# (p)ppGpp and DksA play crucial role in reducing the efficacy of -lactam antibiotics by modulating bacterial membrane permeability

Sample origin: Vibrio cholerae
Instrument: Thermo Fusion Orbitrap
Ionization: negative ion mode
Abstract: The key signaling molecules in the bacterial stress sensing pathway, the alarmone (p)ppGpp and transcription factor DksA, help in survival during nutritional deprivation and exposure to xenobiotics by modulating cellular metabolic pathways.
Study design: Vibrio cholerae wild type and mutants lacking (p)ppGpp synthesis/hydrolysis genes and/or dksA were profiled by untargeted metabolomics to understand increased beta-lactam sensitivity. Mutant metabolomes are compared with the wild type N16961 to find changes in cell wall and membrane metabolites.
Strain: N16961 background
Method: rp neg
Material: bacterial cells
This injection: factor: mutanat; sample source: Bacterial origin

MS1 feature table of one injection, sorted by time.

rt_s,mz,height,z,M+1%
3,305.8608,3.5e4,-,-
3,278.8534,2.2e4,-,-
3,196.8945,1.4e4,-,-
3,424.8183,1.3e4,-,-
3,219.9313,1.3e4,-,-
5,334.8805,1.1e4,-,-
7,346.8902,1.1e4,-,-
8,620.7650,4.4e3,-,-
8,464.8025,4.2e3,-,-
10,91.0140,1.5e4,-,-
10,337.8625,9.1e3,-,-
10,318.8955,4.6e3,-,-
10,342.8774,4.1e3,-,-
10,159.1025,3.9e3,-,-
10,410.8650,3.1e3,-,-
12,608.8088,7.1e3,-,-
12,223.8999,5.6e3,-,-
12,113.0606,5.3e3,-,-
12,194.9886,4.5e3,-,-
12,439.8369,3.6e3,-,-
14,384.8624,5.2e3,-,-
14,557.8116,5.1e3,-,-
14,196.9435,4.9e3,-,-
14,316.9095,3.3e3,-,-
16,114.0195,5.3e3,-,-
16,491.8245,4.7e3,-,-
16,142.9750,3.7e3,-,-
16,130.9923,3.6e3,-,-
16,617.2231,3.4e3,-,-
16,184.9147,3.3e3,-,-
17,234.7616,5.9e3,-,-
17,294.8309,5.3e3,-,-
17,249.9423,4.5e3,-,-
17,193.9267,4.2e3,-,-
19,162.8390,3.9e4,-,-
19,230.7664,6.7e3,-,-
19,196.9436,4.9e3,-,-
19,257.9587,4.2e3,-,-
19,141.0192,3.9e3,-,-
19,420.2508,3.2e3,-,-
21,136.8630,4.0e4,-,-
21,232.7640,8.4e3,-,-
21,443.8312,7.7e3,-,-
21,199.0976,3.1e3,-,-
23,136.8617,1.2e4,-,-
23,136.8943,8.4e3,-,-
23,159.9468,5.7e3,-,-
23,167.9245,4.3e3,-,-
23,523.7742,4.2e3,-,-
23,165.9089,3.6e3,-,-
23,392.8339,3.3e3,-,-
24,209.9191,2.8e4,-,-
24,182.9193,1.8e4,-,-
24,292.9090,8.0e3,-,-
24,325.8625,7.2e3,-,-
24,152.9253,6.7e3,-,-
24,197.8080,6.5e3,-,-
24,247.8925,5.7e3,-,-
24,104.9288,5.4e3,-,-
24,138.8902,5.1e3,-,-
24,304.8695,5.1e3,-,-
24,90.9334,4.7e3,-,-
24,160.8926,4.6e3,-,-
24,190.8884,4.5e3,-,-
24,340.8598,4.1e3,-,-
24,199.8900,3.5e3,-,-
24,511.7926,3.5e3,-,-
24,246.9652,3.2e3,-,-
26,148.9187,3.5e4,-,-
26,260.9165,2.1e4,-,-
26,118.9268,2.0e4,-,-
26,216.8804,1.9e4,-,-
26,257.8193,1.2e4,-,-
26,257.8567,9.8e3,-,-
26,311.8520,9.1e3,-,-
26,196.9219,7.6e3,-,-
26,375.8781,7.5e3,-,-
26,208.9317,7.4e3,-,-
26,138.8600,6.7e3,-,-
26,302.8989,5.4e3,-,-
26,195.8108,5.4e3,-,-
26,325.9013,5.3e3,-,-
26,78.9588,5.2e3,-,-
26,171.1026,4.2e3,-,-
26,455.7868,4.0e3,-,-
26,289.8905,3.7e3,-,-
26,326.9086,3.2e3,-,-
26,288.9146,2.8e3,-,-
28,348.8595,2.6e4,-,-
28,219.8454,2.4e4,-,-
28,309.8565,2.4e4,-,-
28,163.9413,2.0e4,-,-
28,261.8512,1.8e4,-,-
28,99.9256,1.7e4,-,-
28,335.8912,1.6e4,-,-
28,353.8961,1.3e4,-,-
28,255.8222,1.2e4,-,-
28,356.8307,1.1e4,-,-
28,416.8468,1.1e4,-,-
28,307.8907,9.8e3,-,-
28,101.9407,8.0e3,-,-
28,213.8831,7.5e3,-,-
28,377.8439,7.4e3,-,-
28,366.8701,6.1e3,-,-
28,350.8584,5.9e3,-,-
28,117.9357,5.8e3,-,-
28,295.9054,5.5e3,-,-
28,241.8827,5.0e3,-,-
28,244.8847,4.7e3,-,-
28,246.8644,4.7e3,-,-
28,218.8537,4.4e3,-,-
28,237.9078,4.4e3,-,-
28,214.8926,4.4e3,-,-
28,126.8900,3.8e3,-,-
28,161.8940,2.7e3,-,-
30,114.9339,4.0e4,-,-
30,233.9308,3.7e4,-,-
30,229.8743,3.5e4,-,-
30,129.9362,3.0e4,-,-
30,257.9138,2.8e4,-,-
30,205.8397,2.5e4,-,-
30,265.8511,2.4e4,-,-
30,275.8798,2.4e4,-,-
30,224.9214,2.0e4,-,-
30,221.8425,1.8e4,-,-
30,205.9359,1.7e4,-,-
30,221.9469,1.7e4,-,-
30,210.9497,1.6e4,-,-
30,267.8481,1.5e4,-,-
30,236.9266,1.2e4,-,-
30,323.9002,1.2e4,-,-
30,143.9353,1.1e4,-,-
30,116.9207,9.6e3,-,-
30,256.8933,8.8e3,-,-
30,134.8945,8.7e3,-,-
30,209.8339,8.3e3,-,-
30,163.8973,8.0e3,-,-
30,189.8706,5.9e3,-,-
30,320.9037,4.9e3,-,-
30,156.8947,3.9e3,-,-
31,173.9261,3.9e4,-,-
31,197.9024,3.7e4,-,-
31,365.8833,3.5e4,-,-
31,135.9018,3.2e4,-,-
31,227.8944,2.6e4,-,-
31,125.8730,2.0e4,-,-
31,322.8869,2.0e4,-,-
31,321.8992,1.7e4,-,-
31,127.8701,1.3e4,-,-
31,291.8837,1.2e4,-,-
31,187.8736,1.1e4,-,-
31,333.8950,1.1e4,-,-
31,277.9040,1.0e4,-,-
31,199.8994,9.4e3,-,-
31,277.8770,9.1e3,-,-
31,137.8989,8.4e3,-,-
31,162.8933,8.0e3,-,-
31,170.8332,7.0e3,-,-
31,324.8816,6.0e3,-,-
31,360.8822,5.2e3,-,-
35,164.9475,2.1e4,-,-
42,230.9622,3.9e4,-,-
42,226.9495,3.1e4,-,-
42,138.9146,1.9e4,-,-
44,161.0091,3.9e4,-,-
44,289.0332,3.9e4,-,-
44,331.0551,3.5e4,-,-
44,221.8345,3.5e4,-,-
44,358.0547,3.2e4,-,-
44,164.8390,2.7e4,-,-
44,98.9737,1.5e4,-,-
46,184.9857,3.9e4,-,-
46,162.8421,3.9e4,-,-
46,179.0561,3.7e4,-,-
46,385.0657,2.3e4,-,-
46,205.0831,1.7e4,-,-
46,402.0112,1.7e4,-,-
46,196.8949,1.6e4,-,-
46,166.8350,9.1e3,-,-
47,161.0455,2.7e4,-,-
47,493.0016,2.7e4,-,-
47,495.0001,2.5e4,-,-
47,166.9751,2.5e4,-,-
47,179.8419,1.9e4,-,-
47,177.8448,1.8e4,-,-
47,174.8872,1.2e4,-,-
47,343.9950,1.2e4,-,-
47,207.0510,1.1e4,-,-
49,201.0881,3.8e4,-,-
49,439.0768,3.7e4,-,-
49,703.1878,3.7e4,-,-
49,601.1394,3.7e4,-,-
49,420.0217,3.6e4,-,-
49,119.0348,3.4e4,-,-
49,863.2451,3.4e4,-,-
49,283.0785,2.8e4,-,-
49,127.8701,2.7e4,-,-
49,203.8444,2.4e4,-,-
49,687.1076,2.3e4,-,-
49,243.0277,2.3e4,-,-
49,342.0599,2.2e4,-,-
49,304.1152,1.8e4,-,-
49,274.1047,1.7e4,-,-
49,382.0002,1.6e4,-,-
49,211.8309,1.5e4,-,-
49,196.9439,1.2e4,-,-
49,209.0667,9.3e3,-,-
49,402.9951,8.8e3,-,-
49,159.8600,7.6e3,-,-
51,217.0831,3.8e4,-,-
51,199.0013,2.7e4,-,-
51,243.0988,2.7e4,-,-
51,245.1145,2.6e4,-,-
51,665.2150,2.0e4,-,-
51,165.8439,1.7e4,-,-
51,580.0468,1.4e4,-,-
51,170.8708,1.4e4,-,-
51,588.0756,1.4e4,-,-
51,334.1258,1.3e4,-,-
51,390.0323,1.3e4,-,-
51,91.0140,1.3e4,-,-
51,137.8989,1.1e4,-,-
51,345.0106,9.3e3,-,-
51,128.8813,9.1e3,-,-
51,172.8679,8.3e3,-,-
51,277.7702,8.1e3,-,-
51,590.0796,7.8e3,-,-
51,172.8712,7.5e3,-,-
51,658.9865,6.0e3,-,-
53,191.0198,3.4e4,-,-
53,122.8940,2.1e4,-,-
53,222.8114,1.7e4,-,-
53,168.9489,1.2e4,-,-
53,799.2371,1.1e4,-,-
53,124.8944,1.0e4,-,-
53,328.0805,9.3e3,-,-
53,279.8749,8.4e3,-,-
54,261.8733,3.7e4,-,-
54,297.8500,3.1e4,-,-
54,252.9638,2.8e4,-,-
54,224.9107,2.6e4,-,-
54,177.9126,2.6e4,-,-
54,255.8839,2.1e4,-,-
54,72.9929,1.9e4,-,-
54,445.0215,1.4e4,-,-
54,214.9519,1.4e4,-,-
54,289.8903,7.3e3,-,-
54,279.8613,6.7e3,-,-
54,124.8910,6.5e3,-,-
54,373.9956,5.4e3,-,-
56,224.8270,3.8e4,-,-
56,222.9103,3.0e4,-,-
56,135.9018,2.8e4,-,-
56,199.0377,2.6e4,-,-
56,136.9097,1.3e4,-,-
56,283.9028,1.3e4,-,-
56,226.8241,1.2e4,-,-
56,399.0470,1.1e4,-,-
56,91.0137,1.0e4,-,-
56,332.9820,9.2e3,-,-
56,231.8634,9.0e3,-,-
56,179.9097,8.8e3,-,-
56,251.0774,8.6e3,-,-
56,206.9378,8.5e3,-,-
56,279.7673,8.3e3,-,-
56,304.9919,8.1e3,-,-
56,222.9031,7.0e3,-,-
56,213.8893,5.7e3,-,-
58,341.9293,2.1e4,-,-
58,202.9778,2.0e4,-,-
58,216.9667,1.7e4,-,-
58,255.9290,1.3e4,-,-
58,281.9138,1.2e4,-,-
58,227.9369,1.2e4,-,-
58,458.0539,9.9e3,-,-
58,408.9769,9.4e3,-,-
58,273.9424,9.3e3,-,-
58,174.9828,9.0e3,-,-
58,126.9491,7.0e3,-,-
58,312.9760,6.1e3,-,-
58,126.8902,5.3e3,-,-
58,368.9997,5.1e3,-,-
58,267.0360,5.0e3,-,-
58,241.7936,4.9e3,-,-
58,344.9375,4.7e3,-,-
60,222.9837,3.6e4,-,-
60,479.0323,2.1e4,-,-
60,234.9396,1.8e4,-,-
60,299.9191,1.6e4,-,-
60,103.9201,1.3e4,-,-
60,301.0179,1.1e4,-,-
60,248.9220,1.1e4,-,-
60,239.9739,1.0e4,-,-
60,229.9370,7.8e3,-,-
60,236.9349,7.3e3,-,-
60,138.8898,4.8e3,-,-
62,391.0162,2.8e4,-,-
62,124.9912,2.4e4,-,-
62,243.0988,2.4e4,-,-
62,180.8996,2.0e4,-,-
62,264.0727,1.5e4,-,-
62,222.9973,1.2e4,-,-
62,421.9458,1.0e4,-,-
62,213.0017,6.6e3,-,-
62,408.0064,5.2e3,-,-
62,74.0245,4.0e3,-,-
63,239.9875,3.0e4,-,-
63,482.1871,2.3e4,-,-
63,164.9272,2.1e4,-,-
63,253.8269,1.7e4,-,-
63,256.8221,1.7e4,-,-
63,68.9956,1.5e4,-,-
63,258.8191,1.5e4,-,-
63,360.9709,1.4e4,-,-
63,261.8134,9.5e3,-,-
63,490.8175,8.8e3,-,-
63,182.9000,7.9e3,-,-
63,289.9369,7.8e3,-,-
63,78.9857,6.4e3,-,-
63,297.0706,5.8e3,-,-
63,340.9932,4.7e3,-,-
63,100.0038,3.9e3,-,-
65,245.1144,3.4e4,-,-
65,262.0020,1.8e4,-,-
65,166.9961,1.7e4,-,-
65,264.0025,1.4e4,-,-
65,306.9997,1.3e4,-,-
65,328.9818,1.2e4,-,-
65,199.8994,1.1e4,-,-
65,250.9655,9.4e3,-,-
65,90.9946,7.8e3,-,-
65,166.9243,7.7e3,-,-
65,202.9729,6.8e3,-,-
65,219.0511,6.8e3,-,-
65,188.8613,6.3e3,-,-
65,211.0824,6.1e3,-,-
65,211.9181,5.5e3,-,-
65,126.8808,5.5e3,-,-
65,246.9265,4.6e3,-,-
65,257.8566,3.8e3,-,-
67,278.0551,3.7e4,-,-
67,116.0351,3.3e4,-,-
67,164.9570,3.1e4,-,-
67,306.0499,2.6e4,-,-
67,241.8922,2.0e4,-,-
67,118.9267,1.5e4,-,-
67,146.0821,1.3e4,-,-
67,98.9557,1.3e4,-,-
67,136.8628,9.6e3,-,-
67,620.0541,7.7e3,-,-
67,182.8967,7.7e3,-,-
67,238.9318,6.3e3,-,-
67,309.8797,5.7e3,-,-
67,187.1088,5.5e3,-,-
67,260.8162,5.2e3,-,-
67,299.1363,5.1e3,-,-
67,263.9940,5.1e3,-,-
67,304.8697,3.7e3,-,-
69,114.9339,2.5e4,-,-
69,194.9243,2.0e4,-,-
69,280.0521,1.5e4,-,-
69,444.0329,1.3e4,-,-
69,387.0009,1.2e4,-,-
69,203.9367,1.1e4,-,-
69,181.9472,8.8e3,-,-
69,320.8644,8.0e3,-,-
69,291.0835,7.1e3,-,-
69,326.9036,5.9e3,-,-
69,350.8584,5.0e3,-,-
69,360.0525,3.5e3,-,-
70,347.0401,3.4e4,-,-
70,439.0965,2.9e4,-,-
70,444.9730,2.7e4,1,44
70,347.0531,2.5e4,-,-
70,404.0147,2.2e4,-,-
70,221.9469,1.9e4,-,-
70,431.0337,1.7e4,-,-
70,409.0518,1.2e4,-,-
70,371.0921,1.2e4,-,-
70,482.0308,1.1e4,-,-
70,219.8627,1.0e4,-,-
70,143.0348,9.9e3,-,-
70,412.1464,9.7e3,-,-
70,363.0480,9.6e3,-,-
70,148.9389,7.4e3,-,-
70,506.9734,7.2e3,-,-
70,406.0119,6.8e3,-,-
70,430.0383,6.5e3,-,-
70,189.8615,5.3e3,-,-
70,179.9811,5.3e3,-,-
70,144.9432,5.3e3,-,-
70,490.9788,4.6e3,-,-
70,196.8849,3.4e3,-,-
72,161.0454,3.6e4,-,-
72,227.8944,2.8e4,-,-
72,384.0330,2.0e4,-,-
72,258.9508,1.9e4,-,-
72,149.0454,1.9e4,-,-
72,186.0188,1.6e4,-,-
72,187.8736,1.6e4,-,-
